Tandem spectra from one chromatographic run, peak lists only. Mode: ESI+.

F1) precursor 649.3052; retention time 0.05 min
155.070 100
217.111 35
173.081 27
649.306 18
111.046 14
156.075 8
83.051 7

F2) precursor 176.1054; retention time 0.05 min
176.106 100
135.079 99
134.073 52
82.053 38
108.069 26
94.053 25
95.061 20
88.022 18
93.046 13
83.062 11
87.045 10
161.084 9
163.114 8
150.057 5
120.057 4

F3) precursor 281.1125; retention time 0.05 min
219.076 100
237.087 42
107.072 31
193.100 26
89.061 25
220.080 15
175.050 14
147.057 10

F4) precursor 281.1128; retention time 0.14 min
219.076 100
237.087 40
89.061 36
107.072 35
193.097 21
220.083 19
175.053 13
147.057 10
193.062 7

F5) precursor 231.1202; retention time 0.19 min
231.124 100
84.960 39
192.911 32
210.921 30
171.068 17
111.045 10
102.972 10
208.959 6
155.977 6
174.130 5
174.902 5
226.957 4
213.925 4
203.940 4
176.940 4
83.051 4
120.982 4
164.985 4
212.954 4
155.072 3
87.045 3
173.083 3
222.907 3
194.946 3

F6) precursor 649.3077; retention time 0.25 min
155.072 100
217.110 31
173.084 29
649.314 10
156.075 8
389.182 7
173.070 7
149.951 7
381.389 7
571.630 6
111.046 6
195.814 6
111.121 5

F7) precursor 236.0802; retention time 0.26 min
213.923 100
201.923 25
183.912 19
169.933 18
203.939 17
155.072 16
231.933 16
236.084 15
219.934 11
214.926 8
163.028 7
214.089 5
185.930 5

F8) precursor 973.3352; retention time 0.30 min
145.050 100
85.029 82
212.852 65
325.113 48
127.041 42
381.080 40
163.062 36
97.030 24
201.934 20
196.881 20
214.850 18
543.134 16
112.896 14
174.898 10
147.079 8
326.122 7
146.055 7
91.041 7
203.935 6
126.023 5
314.802 5
222.990 5

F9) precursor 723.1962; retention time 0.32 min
381.079 100
212.852 24
382.082 16
383.079 7
112.896 6
156.885 5
217.938 5
214.853 4

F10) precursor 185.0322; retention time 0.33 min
86.097 100
125.000 74
112.896 69
157.097 53
140.071 27
114.092 21
156.975 13
167.024 12
174.985 11
158.081 11
185.035 10
168.102 9
124.937 9
87.100 9
126.092 7
160.030 7
125.023 7
142.018 7
98.986 6
158.103 5
84.961 5
153.104 5
126.005 4
84.046 4

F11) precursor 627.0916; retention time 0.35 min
212.852 100
543.132 94
122.925 37
201.937 25
461.045 23
544.135 19
527.159 18
178.953 17
196.878 14
112.896 13
298.992 12
286.789 11
136.942 10
418.942 9
150.958 9
114.895 9
545.134 8
238.972 8
214.849 7
434.918 7
408.112 7
409.112 7
470.903 5
256.892 5
408.028 5
410.025 5
462.056 5

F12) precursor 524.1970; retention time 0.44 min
182.081 100
165.055 69
136.076 61
183.085 13
123.044 12
166.058 8
147.046 8
119.049 7
85.030 6
137.079 5

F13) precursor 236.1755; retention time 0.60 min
207.137 100
236.176 75
213.923 41
88.076 18
208.143 15
201.923 12
155.070 11
149.073 10
213.942 8
169.936 8
163.030 8
231.936 8
183.915 7
172.955 6
203.941 6
151.088 6
192.116 6
87.045 5
88.041 5
120.082 5

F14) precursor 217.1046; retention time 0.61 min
217.105 100
155.072 4
173.081 3
111.044 2
172.952 2
85.030 1
200.046 1
190.963 1
129.055 1
83.050 1
101.060 1

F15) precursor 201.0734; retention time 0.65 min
201.073 100
102.093 10
179.991 8
85.030 5
185.074 5
155.072 5
196.936 4
86.098 4
111.046 4
132.103 4
114.057 4
148.979 4
198.005 4
146.963 4
97.030 3
178.972 3
128.952 3
161.003 2
129.056 2
84.961 2
125.962 2
134.997 2
172.955 2
119.019 2
101.061 2
107.951 2
177.958 2
98.976 2
179.015 1
158.998 1
177.009 1
159.094 1
156.976 1
116.987 1
179.001 1
174.987 1

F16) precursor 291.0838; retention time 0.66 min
291.085 100
276.029 56
268.891 48
80.051 34
84.961 27
84.912 23
265.060 22
266.049 18
267.888 16
222.059 15
240.069 13
272.070 12
97.030 12
248.039 11
191.041 6
285.896 6
102.971 4
118.087 4
182.035 4
247.051 3
149.074 3
127.041 3
286.907 3
116.072 3
250.883 3
263.107 3
152.858 3
114.092 3
174.894 2

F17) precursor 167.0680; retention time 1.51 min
84.960 100
116.966 66
139.984 54
167.070 29
102.972 28
120.981 21
144.963 18
149.071 15
126.093 12
120.081 9
105.965 8
143.999 6
115.972 5
124.078 5
80.946 5
139.053 4
109.066 4
140.983 4
154.971 4

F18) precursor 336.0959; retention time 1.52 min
214.061 100
110.072 57
292.321 54
277.060 54
95.968 51

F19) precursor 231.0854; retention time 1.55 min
231.089 100
208.960 15
84.961 13
85.030 12
171.067 12
214.062 11
200.047 10
210.924 8
161.066 5
174.130 4
87.045 4
209.052 4
111.045 3
192.912 3
155.976 3
226.968 3
81.071 2
125.061 2
158.998 2
87.875 2
105.035 2
102.971 2

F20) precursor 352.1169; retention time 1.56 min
352.116 100
122.139 5
165.036 5
153.931 5

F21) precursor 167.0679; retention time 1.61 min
84.960 100
126.091 84
167.068 64
116.966 63
139.984 44
102.971 28
120.981 17
149.071 16
144.961 14
123.093 12
127.077 9
143.997 8
105.963 7
124.078 5
123.082 5
120.082 5
115.972 5
139.053 5
80.946 4

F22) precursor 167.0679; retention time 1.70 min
84.960 100
126.091 80
167.068 67
116.966 44
139.982 33
102.972 26
120.981 16
123.093 14
149.073 13
144.963 10
150.055 8
127.076 7
143.999 7
124.077 7
122.060 6
105.964 6
120.082 5
80.946 4
146.062 4

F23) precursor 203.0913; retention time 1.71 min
111.044 100
129.055 92
101.061 79
203.094 69
187.050 44
83.050 37
147.065 33
85.030 14
112.049 8
139.984 8
123.082 8
130.060 8
181.954 7
163.943 6
128.952 6
157.088 6
84.961 6
149.072 5
146.963 5
178.099 5
102.064 5

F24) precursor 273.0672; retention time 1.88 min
163.028 100
273.064 94
181.038 30
119.002 20
137.012 10
145.017 9
135.117 9
100.991 7
255.054 6
164.031 5
214.058 4

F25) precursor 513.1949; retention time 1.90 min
279.081 100
151.034 18
257.099 13
257.050 12
280.085 12
259.075 8
173.018 6

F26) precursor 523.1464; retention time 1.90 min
289.036 100
288.029 23
179.000 23
290.039 16
271.026 12
273.064 7
306.039 6
291.043 6

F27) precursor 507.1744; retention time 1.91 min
273.064 100
291.075 41
163.028 21
274.067 14
181.038 6
292.078 5

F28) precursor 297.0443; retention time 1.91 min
253.055 100
254.057 20
209.032 11
297.047 7
227.039 7
255.057 6
87.045 4

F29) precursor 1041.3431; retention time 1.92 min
573.120 100
701.167 85
551.138 74
463.086 74
335.039 50
423.094 33
313.057 29
279.086 28
702.171 27
295.046 26
467.057 23
445.074 18
574.123 17
464.090 17
552.140 14
807.226 14
485.066 11
529.169 7
151.036 6
424.102 6
336.048 5
359.044 5
808.235 4

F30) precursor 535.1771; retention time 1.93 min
279.081 100
301.127 22
151.034 19
280.085 12
535.176 8
173.019 6
214.058 5
302.136 4

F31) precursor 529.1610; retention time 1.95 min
295.054 100
313.057 41
529.155 28
296.061 14
185.012 9
257.104 9
297.059 8
297.034 7

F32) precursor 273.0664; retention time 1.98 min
163.028 100
273.065 89
181.038 30
119.002 20
137.012 10
145.017 8
100.991 7
214.059 6
164.031 6
255.054 6
257.064 5
126.091 5

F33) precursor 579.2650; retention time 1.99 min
301.127 100
214.058 22
302.130 18

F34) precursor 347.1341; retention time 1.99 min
347.131 100
136.064 6
303.109 2
245.102 2
275.112 1
259.082 1
155.072 1
301.128 1
187.060 1
89.868 1

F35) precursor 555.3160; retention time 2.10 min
289.152 100
290.161 19
145.076 15

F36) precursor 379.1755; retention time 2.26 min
379.176 100
362.122 6
214.058 4
188.079 3
363.133 1
336.146 1
189.102 1

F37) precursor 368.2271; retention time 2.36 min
217.107 100
239.089 87
293.071 68
275.060 54
151.089 33
177.055 28
173.081 27
155.072 23
103.041 21
348.139 20
87.046 18
89.061 14
103.077 14
117.056 14
347.134 13
152.092 12
111.045 10
133.087 10
218.113 7
294.079 7
261.136 6
289.040 5
323.174 5
237.094 5
240.095 5
101.061 5
199.100 5
129.056 4

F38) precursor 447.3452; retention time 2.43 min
301.059 100
319.071 36
103.077 14
89.061 13
337.932 13
302.069 12
149.072 7
155.072 6
193.100 6
267.886 5
151.088 5
133.087 5
229.040 4
123.093 4
273.069 4
185.015 4
320.077 4
167.120 4

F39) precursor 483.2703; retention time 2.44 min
167.081 100
83.086 20
149.071 14
249.160 12
168.085 10

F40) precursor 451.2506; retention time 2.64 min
451.251 100
155.072 5
434.210 3
433.206 3
261.131 3
196.209 2
156.076 2
217.109 2
173.083 1
435.179 1
197.211 1
120.082 1
136.077 1

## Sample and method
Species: Homo sapiens
Acquired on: Q Exactive
Preparation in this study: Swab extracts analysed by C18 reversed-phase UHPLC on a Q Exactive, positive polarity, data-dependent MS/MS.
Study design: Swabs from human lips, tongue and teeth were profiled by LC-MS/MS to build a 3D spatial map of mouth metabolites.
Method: C18 RP-UHPLC, Q Exactive, positive mode
Material: mouth swab
Project: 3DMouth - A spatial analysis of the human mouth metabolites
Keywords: Human, Swab, Mouth, Teeth
